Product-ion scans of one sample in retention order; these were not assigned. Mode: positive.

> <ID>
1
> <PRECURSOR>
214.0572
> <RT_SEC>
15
m/z I(rel)
125.0037 100
81.0319 26
95.0484 17
84.9580 16
123.0889 15
124.0226 10
152.0167 9
128.1051 8
170.0278 8
109.0748 8
END

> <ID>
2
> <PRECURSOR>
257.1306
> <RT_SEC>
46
m/z I(rel)
151.0709 100
134.0442 58
86.0581 47
109.0489 8
152.0549 3
87.0606 3
229.0486 3
125.0031 2
107.0327 2
120.0745 2
END

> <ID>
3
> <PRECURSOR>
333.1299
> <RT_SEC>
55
m/z I(rel)
151.0704 100
223.0925 48
187.1066 19
152.0738 10
146.0598 8
188.0678 7
142.0837 6
158.0592 6
158.9778 6
175.0841 6
END

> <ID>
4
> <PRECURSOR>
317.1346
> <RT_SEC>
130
m/z I(rel)
189.0866 100
151.0711 41
261.1071 17
190.0889 10
134.0439 5
299.1218 3
152.0733 3
111.0425 2
207.0974 2
END

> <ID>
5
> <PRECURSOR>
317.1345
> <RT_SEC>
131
m/z I(rel)
189.0868 100
151.0708 49
261.1083 11
190.0894 9
134.0448 5
207.0972 4
152.0733 4
111.0425 2
299.1258 2
END

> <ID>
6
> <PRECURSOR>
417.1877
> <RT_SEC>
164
m/z I(rel)
191.1025 100
301.1396 59
217.1184 35
327.1555 12
192.1049 11
302.1425 11
399.1768 6
241.1185 6
218.1209 4
289.1400 4
END

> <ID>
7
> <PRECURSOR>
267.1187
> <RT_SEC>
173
m/z I(rel)
267.1179 100
221.0830 10
239.0961 9
240.1004 8
120.0801 7
257.1049 6
131.0598 6
132.0785 6
175.0824 5
119.0596 4
END

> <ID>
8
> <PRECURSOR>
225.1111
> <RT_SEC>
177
m/z I(rel)
119.0843 100
137.0944 65
133.0976 35
91.0524 34
164.1059 31
110.0577 31
120.0811 24
105.0680 23
109.0630 13
136.1106 13
END

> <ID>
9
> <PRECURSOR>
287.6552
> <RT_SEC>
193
m/z I(rel)
219.1115 100
124.0740 51
166.0845 37
162.0902 19
220.1137 17
96.0798 16
125.0042 11
159.0904 11
262.1530 9
160.0981 8
END

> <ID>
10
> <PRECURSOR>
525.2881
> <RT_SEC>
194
m/z I(rel)
525.2875 100
120.0790 10
171.1130 7
143.1177 6
136.0734 6
86.0933 5
215.1410 5
247.1085 5
187.1434 5
259.0551 5
END

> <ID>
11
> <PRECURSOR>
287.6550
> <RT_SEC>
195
m/z I(rel)
219.1112 100
124.0738 71
166.0843 27
162.0902 17
220.1143 14
159.0902 13
126.0113 11
125.0042 10
262.1543 9
120.0791 9
END

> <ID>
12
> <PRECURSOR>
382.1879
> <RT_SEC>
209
m/z I(rel)
382.1872 100
180.1006 7
347.1675 7
305.1548 6
303.1379 6
331.1731 5
261.1304 5
89.0582 5
99.0438 5
259.1151 4
END

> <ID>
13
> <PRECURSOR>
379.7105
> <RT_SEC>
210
m/z I(rel)
120.0797 100
180.1013 76
347.1709 37
375.1973 34
124.0729 30
301.1558 30
174.0529 29
305.1600 26
188.0690 26
357.6687 25
END

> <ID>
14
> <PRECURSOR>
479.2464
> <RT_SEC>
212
m/z I(rel)
479.2440 100
180.1001 28
476.2352 22
476.7401 10
120.0805 7
349.1798 7
89.0571 7
477.2458 6
305.1587 5
166.0872 5
END

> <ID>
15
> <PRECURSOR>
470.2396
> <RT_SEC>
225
m/z I(rel)
470.2390 100
180.1010 30
156.0751 13
468.3033 12
166.0856 10
110.0696 9
347.1692 8
126.0891 6
181.1042 5
345.1820 5
END

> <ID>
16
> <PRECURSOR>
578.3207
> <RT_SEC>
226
m/z I(rel)
133.0841 100
393.2089 84
437.2342 81
89.0584 79
261.1290 71
349.1812 71
305.1553 64
481.2596 43
217.1030 40
177.1101 25
END

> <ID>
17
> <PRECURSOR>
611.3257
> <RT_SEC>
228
m/z I(rel)
611.3242 100
608.3150 12
608.8165 7
609.3193 4
133.0839 3
89.0578 3
261.1300 1
466.2322 1
305.1546 1
437.2338 1
END

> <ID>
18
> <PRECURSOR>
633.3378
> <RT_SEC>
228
m/z I(rel)
633.3371 100
344.1722 18
630.3275 10
630.8304 7
343.1637 7
469.2566 4
631.3275 4
133.0843 4
345.1759 3
512.2405 3
END

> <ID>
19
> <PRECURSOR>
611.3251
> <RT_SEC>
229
m/z I(rel)
611.3243 100
608.3162 11
608.8179 6
609.3184 3
133.0839 3
437.2351 2
89.0582 2
393.2090 2
481.2640 2
349.1831 1
END

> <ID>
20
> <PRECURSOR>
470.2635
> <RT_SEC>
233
m/z I(rel)
345.1793 100
470.2638 38
344.1717 31
346.1825 24
166.0845 17
180.1000 8
285.1591 8
343.1634 5
126.0892 5
83.0840 4
END

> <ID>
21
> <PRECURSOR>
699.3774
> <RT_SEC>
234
m/z I(rel)
699.3774 100
696.3669 10
696.8691 5
697.3686 4
133.0835 3
697.8671 2
437.2347 2
481.2592 2
305.1543 2
525.2852 2
END

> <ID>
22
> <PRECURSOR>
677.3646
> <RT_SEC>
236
m/z I(rel)
677.3640 100
674.3550 9
674.8568 6
133.0836 4
675.3567 2
89.0584 2
437.2339 2
481.2592 2
393.2106 2
349.1818 1
END

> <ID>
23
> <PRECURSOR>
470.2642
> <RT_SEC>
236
m/z I(rel)
345.1794 100
470.2639 48
346.1824 26
166.0852 11
344.1714 9
180.1000 7
126.0907 7
301.1538 4
285.1589 4
272.1494 4
END

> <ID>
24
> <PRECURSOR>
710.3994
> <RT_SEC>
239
m/z I(rel)
133.0836 100
89.0589 58
349.1819 55
525.2850 49
437.2349 49
305.1569 38
481.2584 38
393.2100 38
177.1118 34
569.3132 31
END

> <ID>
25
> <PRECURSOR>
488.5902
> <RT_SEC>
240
m/z I(rel)
345.1434 100
488.5884 96
474.3579 56
180.0991 48
287.1378 33
437.2361 33
346.1339 28
301.1540 28
486.9170 27
89.0579 26
END

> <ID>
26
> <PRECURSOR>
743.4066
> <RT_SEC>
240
m/z I(rel)
743.4034 100
740.3954 11
740.8993 7
741.3959 5
133.0843 4
89.0580 3
393.2074 2
177.1114 2
349.1813 2
741.8961 1
END

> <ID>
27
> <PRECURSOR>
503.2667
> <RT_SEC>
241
m/z I(rel)
503.2621 100
501.2644 49
180.1002 28
501.5948 28
437.2334 27
361.1364 26
156.0744 19
344.1736 18
393.2097 17
343.1644 15
END

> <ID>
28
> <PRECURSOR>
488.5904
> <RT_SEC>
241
m/z I(rel)
474.3561 100
345.1433 57
475.3602 27
89.0579 16
488.5883 14
180.0990 13
346.1435 13
287.1350 12
133.0836 9
481.2632 8
END

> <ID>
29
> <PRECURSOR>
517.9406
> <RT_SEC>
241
m/z I(rel)
398.3401 100
517.9412 70
500.2756 66
180.1008 47
481.2675 42
437.2370 39
375.1919 38
393.2101 29
166.0864 25
516.2720 24
END

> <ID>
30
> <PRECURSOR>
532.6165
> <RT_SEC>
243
m/z I(rel)
532.6144 100
437.2367 24
180.1000 22
305.1526 22
530.9409 18
393.2073 18
133.0827 17
481.2592 17
301.1536 13
349.1839 13
END

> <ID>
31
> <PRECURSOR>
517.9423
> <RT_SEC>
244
m/z I(rel)
517.9407 100
481.2570 45
516.2716 36
133.0857 26
515.9246 25
349.1809 23
437.2313 22
177.1071 20
393.2068 18
180.0991 18
END

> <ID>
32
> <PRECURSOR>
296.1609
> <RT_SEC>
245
m/z I(rel)
285.1584 100
211.1215 42
164.0691 33
126.0893 26
136.0731 26
225.1371 24
283.1421 22
212.1286 21
83.0836 21
271.1424 20
END

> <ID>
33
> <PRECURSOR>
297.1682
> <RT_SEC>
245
m/z I(rel)
285.1571 100
126.0894 25
211.1203 23
225.1373 23
271.1418 21
164.0681 21
136.0746 20
286.1610 18
124.0743 18
212.1285 17
END

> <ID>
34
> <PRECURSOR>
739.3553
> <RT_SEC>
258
m/z I(rel)
321.1070 100
250.1058 96
323.1238 57
446.1900 56
180.1000 50
593.3323 45
344.1695 43
343.1643 42
303.0970 33
307.1279 28
END

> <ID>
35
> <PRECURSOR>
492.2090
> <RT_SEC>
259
m/z I(rel)
414.3401 100
369.1367 47
344.1741 43
489.3184 38
202.0820 37
490.2630 36
343.1631 34
367.1233 34
180.1020 28
90.9735 25
END

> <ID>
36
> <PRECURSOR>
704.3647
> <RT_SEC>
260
m/z I(rel)
704.3682 100
180.0995 45
580.2869 31
507.2581 25
277.1176 17
579.2767 13
581.2868 12
593.3292 12
303.1666 11
437.1707 11
END

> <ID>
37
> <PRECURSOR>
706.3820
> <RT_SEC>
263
m/z I(rel)
706.3802 100
180.0995 26
593.3323 23
703.3752 18
595.3486 15
581.2994 14
245.1270 14
277.1153 14
343.1667 14
468.2478 13
END

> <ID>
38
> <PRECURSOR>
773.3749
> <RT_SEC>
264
m/z I(rel)
284.1258 100
344.1707 37
343.1638 35
301.1549 30
593.3317 23
285.1306 20
296.1298 19
469.2561 15
594.3365 14
648.2886 14
END

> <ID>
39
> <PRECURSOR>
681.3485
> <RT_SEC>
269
m/z I(rel)
192.1004 100
266.1004 57
301.1529 49
343.1652 23
264.0847 22
317.1838 22
204.1004 22
389.1675 21
327.1688 17
194.1153 17
END

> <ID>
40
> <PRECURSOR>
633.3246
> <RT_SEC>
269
m/z I(rel)
329.1454 100
330.1488 19
202.0826 14
325.1511 8
633.3181 7
204.0603 7
631.0183 6
631.3522 5
331.1595 5
148.0704 5
END

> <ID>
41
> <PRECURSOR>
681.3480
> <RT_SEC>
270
m/z I(rel)
192.1002 100
266.1007 73
301.1537 45
303.1686 28
194.1146 27
389.1701 23
317.1833 23
264.0853 22
343.1639 20
204.1000 20
END

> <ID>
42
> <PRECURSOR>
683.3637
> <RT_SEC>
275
m/z I(rel)
266.1003 100
192.0996 57
303.1676 30
194.1156 28
389.1681 17
220.0947 17
204.0999 17
317.1849 16
391.1848 16
267.1036 14
END

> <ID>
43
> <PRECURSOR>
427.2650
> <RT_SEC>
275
m/z I(rel)
427.2648 100
324.1382 14
124.0729 9
345.1107 7
315.1342 6
166.0842 5
126.0895 5
180.0995 4
81.0683 4
134.0954 4
END

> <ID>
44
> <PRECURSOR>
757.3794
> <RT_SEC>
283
m/z I(rel)
268.1334 100
280.1317 86
303.1691 80
344.1711 76
593.3325 51
301.1531 49
395.2278 38
343.1634 32
270.1477 31
594.3336 27
END

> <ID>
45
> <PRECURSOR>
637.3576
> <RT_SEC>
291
m/z I(rel)
222.1103 100
303.1681 54
204.0991 34
301.1551 34
220.0950 20
347.1948 20
431.1757 15
304.1727 14
494.2634 14
495.2676 14
END

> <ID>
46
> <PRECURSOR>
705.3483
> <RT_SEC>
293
m/z I(rel)
580.2645 100
705.3483 57
581.2657 43
455.1808 39
456.1869 37
593.3307 33
582.2768 30
292.1185 23
290.0990 22
344.1736 19
END

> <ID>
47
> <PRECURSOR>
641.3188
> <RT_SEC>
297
m/z I(rel)
516.2318 100
429.1646 50
301.1542 41
517.2355 36
431.1790 25
430.1669 12
302.1578 10
328.1388 9
329.1461 9
413.1724 9
END

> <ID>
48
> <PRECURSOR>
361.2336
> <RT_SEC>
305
m/z I(rel)
359.2178 100
361.2321 61
166.0813 5
END

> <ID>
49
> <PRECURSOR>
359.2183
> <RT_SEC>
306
m/z I(rel)
359.2185 100
93.0678 2
END

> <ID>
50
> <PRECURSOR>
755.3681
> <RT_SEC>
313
m/z I(rel)
303.1672 100
466.2339 28
280.1324 25
304.1743 21
591.3146 19
391.1997 12
395.2312 12
592.3196 11
270.1479 10
180.0992 9
END

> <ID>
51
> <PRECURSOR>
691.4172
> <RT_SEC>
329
m/z I(rel)
691.4166 100
301.1397 93
191.1025 81
302.1433 14
192.1056 7
673.4045 6
674.4059 3
643.2819 2
END

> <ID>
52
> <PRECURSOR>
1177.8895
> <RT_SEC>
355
m/z I(rel)
357.2778 100
358.2810 26
375.2880 16
785.5922 11
339.2671 6
786.5959 6
376.2915 4
373.2728 4
359.2847 3
355.2619 3
END

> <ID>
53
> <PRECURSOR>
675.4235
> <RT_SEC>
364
m/z I(rel)
191.1021 100
675.4241 92
301.1395 78
302.1448 15
192.1033 10
657.4133 4
END

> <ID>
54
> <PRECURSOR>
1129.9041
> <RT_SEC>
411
m/z I(rel)
359.2935 100
360.2968 26
341.2827 15
323.2723 5
342.2859 4
361.3005 4
195.1365 3
263.1994 3
163.1466 3
249.1839 3
END

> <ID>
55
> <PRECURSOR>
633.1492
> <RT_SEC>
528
m/z I(rel)
633.1493 100
357.0665 4
356.0674 2
301.0615 2
225.0574 2
355.0634 2
268.9958 1
74.0448 1
73.0449 1
223.0601 1
END

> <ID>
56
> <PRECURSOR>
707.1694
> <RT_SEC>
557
m/z I(rel)
707.1692 100
357.0654 3
355.0727 2
184.8850 2
284.8096 2
538.5239 2
92.1250 1
END

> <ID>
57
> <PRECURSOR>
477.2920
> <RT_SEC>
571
m/z I(rel)
253.0416 100
309.1034 36
365.1643 31
184.8887 12
254.0435 12
366.1693 8
310.1053 7
147.1139 6
307.1091 5
255.0456 4
END

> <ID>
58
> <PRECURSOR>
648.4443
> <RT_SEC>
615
m/z I(rel)
648.4386 100
216.9233 11
226.9497 10
184.8878 8
158.9632 6
206.8909 6
218.9179 6
196.8654 5
82.9414 5
242.8550 4
END

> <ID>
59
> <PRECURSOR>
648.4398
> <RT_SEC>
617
m/z I(rel)
648.4405 100
216.9225 11
284.8115 7
158.9610 6
242.8474 6
END

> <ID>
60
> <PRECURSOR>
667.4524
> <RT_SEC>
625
m/z I(rel)
667.4561 100
158.9604 12
226.9518 10
90.9746 7
218.9158 7
311.2920 7
216.9230 6
END

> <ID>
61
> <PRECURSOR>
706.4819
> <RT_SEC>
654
m/z I(rel)
706.4825 100
607.3876 10
551.3293 10
495.2644 9
226.9491 9
663.4510 7
216.9201 5
608.3917 4
496.2630 3
664.4497 2
END

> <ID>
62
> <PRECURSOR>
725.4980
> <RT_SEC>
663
m/z I(rel)
725.4981 100
685.4360 73
686.4374 32
216.9217 27
226.9482 24
158.9627 9
687.4434 9
80.9454 8
266.8506 5
END

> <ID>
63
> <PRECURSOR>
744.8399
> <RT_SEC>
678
m/z I(rel)
744.8440 100
226.9531 13
218.9182 9
216.9207 7
559.5194 7
560.5169 6
158.9580 6
268.9566 5
END

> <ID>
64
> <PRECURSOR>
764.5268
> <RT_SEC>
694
m/z I(rel)
764.5253 100
226.9494 22
158.9647 14
218.9192 6
762.5031 5
90.9740 5
END

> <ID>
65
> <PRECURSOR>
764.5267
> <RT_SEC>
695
m/z I(rel)
764.5256 100
226.9498 34
158.9633 13
762.2690 6
218.9227 6
216.9259 6
352.9016 5
762.7662 4
END

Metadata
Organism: Homo sapiens
Acquired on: maXis
Preparation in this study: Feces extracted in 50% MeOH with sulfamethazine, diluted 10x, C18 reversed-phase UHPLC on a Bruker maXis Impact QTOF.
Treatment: no buffer
Clinical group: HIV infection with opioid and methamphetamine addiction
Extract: 50% methanol
Method: C18 RP-UHPLC, Bruker maXis Impact
Material: feces
Study: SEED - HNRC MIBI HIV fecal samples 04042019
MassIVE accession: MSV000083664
